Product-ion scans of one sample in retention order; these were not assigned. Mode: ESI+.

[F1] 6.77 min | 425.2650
+++ (> 25 %) at m/z 425.260.
++ (5–25 %) at m/z 98.990 121.102 145.093 147.081 181.136 241.194 243.115 269.102 281.131 309.138.
+ (≤ 5 %) at m/z 133.109 135.084 159.114 163.110 167.109 177.082 189.137 222.184 241.108 255.119 292.153 306.195 307.183 321.144 333.241 338.177 366.099 366.317 367.218 385.248 423.296.

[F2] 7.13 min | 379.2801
+++ (> 25 %) at m/z 379.277.
++ (5–25 %) at m/z 95.087 105.071 107.081 115.081 117.073 121.103 133.104 177.168 185.130 223.044 289.242 329.207 335.211 336.206 337.230 339.219 360.294 377.208 377.263 377.308.
+ (≤ 5 %) at m/z 131.005 131.089 137.112 163.149 165.097 217.158 241.194 311.193 332.305 340.229 349.200 357.216 361.275 363.233 364.317.

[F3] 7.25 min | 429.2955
+++ (> 25 %) at m/z 429.295.
++ (5–25 %) at m/z 120.080 166.087 427.284.
+ (≤ 5 %) at m/z 95.088 102.062 107.092 113.036 115.041 117.069 117.100 133.104 137.047 149.037 149.060 149.130 155.173 163.068 167.148 202.127 215.126 221.230 225.158 239.233 255.133 273.151 282.302 301.188 313.269 321.291 387.238 388.216 401.824 415.328 425.716 427.230.

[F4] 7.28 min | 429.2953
+++ (> 25 %) at m/z 429.292.
++ (5–25 %) at m/z 120.083 133.116 137.046 166.090 171.112 426.394 427.290.
+ (≤ 5 %) at m/z 95.029 121.090 130.056 136.077 145.043 159.113 160.992 168.109 181.040 201.117 216.093 227.255 261.184 276.167 294.282 325.197 329.117 351.230 387.253 413.304.

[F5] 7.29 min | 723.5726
+++ (> 25 %) at m/z 367.280 379.279.
++ (5–25 %) at m/z 368.283 380.283.

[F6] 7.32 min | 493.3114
+++ (> 25 %) at m/z 493.310.
++ (5–25 %) at m/z 183.062 184.073 313.275.
+ (≤ 5 %) at m/z 104.109 109.107 114.091 120.081 135.092 137.099 140.069 143.067 151.144 155.035 163.088 182.082 199.099 212.061 217.099 239.084 239.235 256.117 257.259 268.280 311.260 314.279 322.343 323.346 339.218 339.294 361.257 379.282 418.321 455.335 456.330 491.332.

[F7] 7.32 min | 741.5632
+++ (> 25 %) at m/z 385.269 386.272.
++ (5–25 %) at m/z 379.279 380.283 384.285.
+ (≤ 5 %) at m/z 381.285.

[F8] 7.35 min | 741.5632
+++ (> 25 %) at m/z 379.278 385.268 386.274.
++ (5–25 %) at m/z 360.282 380.284 381.286 384.285 387.274.
+ (≤ 5 %) at m/z 361.292.

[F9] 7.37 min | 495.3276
+++ (> 25 %) at m/z 183.062 184.071 495.329.
++ (5–25 %) at m/z 140.068 313.271 314.277 339.287 493.316.
+ (≤ 5 %) at m/z 95.084 96.085 104.107 109.105 119.082 135.080 142.088 143.076 143.090 144.092 151.151 168.141 182.078 187.148 189.110 217.100 218.111 239.092 240.085 258.262 265.201 275.252 315.282 323.347 335.240 355.229 414.344 493.229.

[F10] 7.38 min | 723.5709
+++ (> 25 %) at m/z 367.279 379.279 380.283.
++ (5–25 %) at m/z 363.286 364.287 368.281 720.610 721.488 721.615.
+ (≤ 5 %) at m/z 360.284.

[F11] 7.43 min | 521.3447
+++ (> 25 %) at m/z 183.062 521.343.
++ (5–25 %) at m/z 182.081 184.074 210.109 339.287 340.295 519.329.
+ (≤ 5 %) at m/z 182.043 211.092 239.089 266.140 361.263.

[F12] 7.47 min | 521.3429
+++ (> 25 %) at m/z 521.342.
++ (5–25 %) at m/z 183.062 339.286.
+ (≤ 5 %) at m/z 104.105 182.083 184.072 217.109 239.090 240.082 340.289 361.270 519.341.

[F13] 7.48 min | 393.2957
+++ (> 25 %) at m/z 393.295.
++ (5–25 %) at m/z 95.091 134.999 179.047 277.185 350.300 351.246 391.271.
+ (≤ 5 %) at m/z 114.077 126.020 131.003 136.122 142.033 143.085 145.104 147.121 149.024 162.057 166.068 171.976 193.147 203.019 206.123 255.070 294.175 309.138 317.269 327.171 345.148 355.205 359.225 373.313 374.357 391.353.

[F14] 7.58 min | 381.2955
+++ (> 25 %) at m/z 379.280 381.293.
++ (5–25 %) at m/z 95.085 109.084 122.119 130.066 140.067 149.137 165.130 174.996 189.003 195.035 195.075 203.019 249.139 264.245 264.277 334.309 348.289 348.321 361.317 362.323 379.338.
+ (≤ 5 %) at m/z 119.054 144.983 157.015 157.102 187.007 188.984 239.061 240.049 247.250 265.278 328.220 362.242 362.289.

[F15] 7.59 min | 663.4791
+++ (> 25 %) at m/z 663.480.
++ (5–25 %) at m/z 661.463.
+ (≤ 5 %) at m/z 311.255 323.184 339.288 351.213 353.227 381.296 407.238 409.257 410.256 660.451.

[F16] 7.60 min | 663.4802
+++ (> 25 %) at m/z 661.463 663.480.
+ (≤ 5 %) at m/z 311.259 339.290 351.211 353.230 409.255 660.450.

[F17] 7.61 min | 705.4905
+++ (> 25 %) at m/z 703.477 705.489.
++ (5–25 %) at m/z 367.209 423.236 702.461.
+ (≤ 5 %) at m/z 184.071 339.287 351.249 363.285 365.187 368.212 379.283.

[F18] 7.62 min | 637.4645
+++ (> 25 %) at m/z 637.463.
++ (5–25 %) at m/z 325.198 381.220 635.444.
+ (≤ 5 %) at m/z 133.104 236.127 313.271 326.205 339.285 351.222 382.220 507.364 634.433.

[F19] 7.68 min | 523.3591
+++ (> 25 %) at m/z 523.359.
++ (5–25 %) at m/z 184.073 521.345.
+ (≤ 5 %) at m/z 104.099 105.070 107.087 109.104 123.080 125.097 135.085 149.060 165.094 170.119 182.079 183.061 189.114 209.076 211.096 212.096 221.093 225.110 227.130 243.124 257.249 267.121 313.277 339.291 340.263 341.308 366.256 520.324 520.361.

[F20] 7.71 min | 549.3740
+++ (> 25 %) at m/z 211.094 549.374.
++ (5–25 %) at m/z 209.078 267.120 339.287 547.360.
+ (≤ 5 %) at m/z 107.090 109.103 121.100 125.100 135.119 149.135 210.112 212.096 237.075 245.138 265.105 265.257 268.125 337.270 340.290 341.297 361.260 546.353.

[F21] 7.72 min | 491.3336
+++ (> 25 %) at m/z 369.239 491.335.
++ (5–25 %) at m/z 109.100 120.082 131.088 135.092 135.116 136.077 153.050 159.116 163.087 166.085 182.081 184.101 239.239 265.244 313.263 339.283 370.244 429.297 489.344.
+ (≤ 5 %) at m/z 121.100 123.044 135.051 173.130 189.168 197.080 211.142 255.132 303.273 341.306 369.168 371.233 387.246 430.293 489.308.

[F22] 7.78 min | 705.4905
+++ (> 25 %) at m/z 703.478 705.491.
++ (5–25 %) at m/z 184.075 367.209 702.468.
+ (≤ 5 %) at m/z 339.289 365.188 391.211 423.238.

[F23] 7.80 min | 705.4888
+++ (> 25 %) at m/z 703.474 705.491.
++ (5–25 %) at m/z 367.208 423.237 702.455.
+ (≤ 5 %) at m/z 184.074 313.272 339.294 365.192 391.203 702.396.

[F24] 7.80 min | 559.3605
+++ (> 25 %) at m/z 559.361.
++ (5–25 %) at m/z 221.080 223.090 277.108 557.346.
+ (≤ 5 %) at m/z 105.067 121.100 135.077 164.077 177.137 181.090 199.101 205.133 219.067 221.041 221.115 222.085 224.093 230.121 246.103 247.088 251.125 253.149 307.181 313.265 333.197 339.254 339.291 341.300 514.369 515.320 517.322 519.372 556.384 557.283 557.453.

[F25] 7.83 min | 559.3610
+++ (> 25 %) at m/z 221.078 559.357.
++ (5–25 %) at m/z 199.099 217.106 223.090 225.114 273.130 277.112 339.292 341.302.
+ (≤ 5 %) at m/z 108.052 118.076 121.096 135.085 139.109 145.107 147.081 153.086 155.076 157.088 163.078 175.098 181.095 185.142 191.102 193.199 205.124 229.164 233.157 264.269 275.128 277.089 279.121 539.392 557.321 557.387.

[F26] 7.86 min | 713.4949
+++ (> 25 %) at m/z 711.476 713.491.
++ (5–25 %) at m/z 137.047 311.260 313.270 339.291 375.208 403.244 459.271 710.472 711.396.
+ (≤ 5 %) at m/z 109.098 121.094 123.125 138.044 183.118 184.069 227.147 245.219 264.272 291.197 305.188 327.227 339.179 341.303 349.205 399.210 401.236 403.194 404.247 405.224 409.254 415.258 636.356 655.459 671.461.

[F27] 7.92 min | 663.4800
+++ (> 25 %) at m/z 661.469 663.479.
++ (5–25 %) at m/z 313.276 351.212 353.228 409.250 660.453 660.504.
+ (≤ 5 %) at m/z 149.098 173.124 184.068 227.128 229.141 230.154 239.235 269.140 269.174 277.219 295.155 311.254 313.240 314.271 325.205 331.181 339.286 354.235 379.213 381.219 407.237 467.365 468.366 505.358 507.376 507.407 618.454 659.433.

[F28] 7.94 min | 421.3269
+++ (> 25 %) at m/z 421.326.
++ (5–25 %) at m/z 379.281.
+ (≤ 5 %) at m/z 95.088 118.084 135.118 181.102 361.276 362.250 380.227 380.286 419.300 419.330.

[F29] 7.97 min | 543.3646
+++ (> 25 %) at m/z 543.364.
++ (5–25 %) at m/z 205.084.
+ (≤ 5 %) at m/z 104.104 109.107 121.103 139.078 165.098 174.146 177.127 191.157 199.145 206.066 206.086 207.103 219.149 227.131 233.116 245.118 256.255 261.108 262.117 263.069 264.269 265.278 266.275 284.240 290.130 311.221 311.259 313.268 339.290 340.297 341.301 485.272 540.357 540.539.

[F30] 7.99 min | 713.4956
+++ (> 25 %) at m/z 367.316 713.495.
++ (5–25 %) at m/z 368.318 375.213 431.240 710.471 711.476.
+ (≤ 5 %) at m/z 137.047 339.248 339.288 369.315 373.198 376.217 377.220 387.239 401.226 403.248 433.250 459.271 479.289 710.393 711.307 711.359.

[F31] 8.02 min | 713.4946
+++ (> 25 %) at m/z 711.482 713.496.
++ (5–25 %) at m/z 375.211 710.468.
+ (≤ 5 %) at m/z 137.045 162.020 313.273 339.284 357.208 367.256 367.313 373.199 376.212 377.226 387.237 401.224 403.237 429.227 431.238 433.257 459.277 479.280 709.481.

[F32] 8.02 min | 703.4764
+++ (> 25 %) at m/z 701.468 703.476.
++ (5–25 %) at m/z 365.191 700.450 700.467.
+ (≤ 5 %) at m/z 121.101 184.072 313.277 339.289 340.291 363.185 363.208 366.191 367.206 421.213 422.226 423.228 699.453 701.345.

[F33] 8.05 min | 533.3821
+++ (> 25 %) at m/z 533.382.
++ (5–25 %) at m/z 193.086 195.098 205.131 339.295 489.361 530.372 531.373.
+ (≤ 5 %) at m/z 95.084 109.101 119.091 121.101 133.103 149.111 159.115 175.106 177.096 177.140 179.113 193.057 196.103 225.109 233.161 251.126 265.248 279.177 297.180 303.270 313.268 315.235 339.260 340.288 376.284 489.318 490.361 491.325.

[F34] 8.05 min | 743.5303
+++ (> 25 %) at m/z 137.047 387.235 479.285 725.523.
++ (5–25 %) at m/z 136.065 138.050 339.284 388.242 405.249 415.266 461.218 461.275 462.278 480.290 507.305 726.525 740.512 741.481 741.516.
+ (≤ 5 %) at m/z 489.304 727.529.

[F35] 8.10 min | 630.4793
+++ (> 25 %) at m/z 475.350 588.431 630.480.
++ (5–25 %) at m/z 223.062 225.041 275.197 285.009 299.062 339.290 355.071 356.071 359.029 476.353 589.433 628.439.
+ (≤ 5 %) at m/z 95.091 135.121 149.133 159.119 167.059 224.063 226.043 265.255 268.966 286.009 287.002 300.057 303.015 313.275 357.059 360.028 362.254 429.341 489.369 590.443 627.420.

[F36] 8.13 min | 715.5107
+++ (> 25 %) at m/z 713.497 715.509.
++ (5–25 %) at m/z 339.289 377.224 403.245 459.270 676.441 712.487.
+ (≤ 5 %) at m/z 137.048 184.075 313.269 375.211 393.297 431.230 433.255 713.336.

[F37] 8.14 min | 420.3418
+++ (> 25 %) at m/z 378.295 420.345.
++ (5–25 %) at m/z 379.295 401.343 418.322.
+ (≤ 5 %) at m/z 134.088 136.123 140.064 147.113 151.140 191.145 199.113 203.018 232.131 252.179 311.211 317.289 320.292 362.305 373.348 374.365 376.279 376.357 377.268 401.300 402.341.

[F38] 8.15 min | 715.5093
+++ (> 25 %) at m/z 713.493 715.508.
++ (5–25 %) at m/z 311.260 339.287 377.230 403.245 433.256 712.485.
+ (≤ 5 %) at m/z 121.100 184.075 313.251 313.281 337.253 375.205 377.197 401.225 404.247 431.237 665.503 711.475 713.322.

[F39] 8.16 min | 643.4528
+++ (> 25 %) at m/z 641.442 643.452.
++ (5–25 %) at m/z 109.101 147.115 273.185 279.227 311.253 313.272 331.182 333.198 339.285 347.222 365.208 365.235 602.449 640.436.
+ (≤ 5 %) at m/z 95.088 123.119 135.116 149.100 161.098 175.110 245.190 271.148 271.169 289.182 291.190 332.188 335.218 387.207 389.227 391.216 391.237 489.368 533.421 640.531.

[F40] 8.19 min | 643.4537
+++ (> 25 %) at m/z 273.185 643.456.
++ (5–25 %) at m/z 245.193 313.275 331.186 333.203 339.286 347.217 365.224 602.447 641.435.
+ (≤ 5 %) at m/z 105.074 119.090 135.114 143.086 149.097 173.097 175.109 177.088 213.122 255.177 271.166 291.185 303.156 311.258 314.277 334.308 335.215 355.266 387.209 489.365 503.380 603.448 604.452 627.453 640.440.

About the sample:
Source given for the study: animalia
Mass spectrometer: maXis
Preparation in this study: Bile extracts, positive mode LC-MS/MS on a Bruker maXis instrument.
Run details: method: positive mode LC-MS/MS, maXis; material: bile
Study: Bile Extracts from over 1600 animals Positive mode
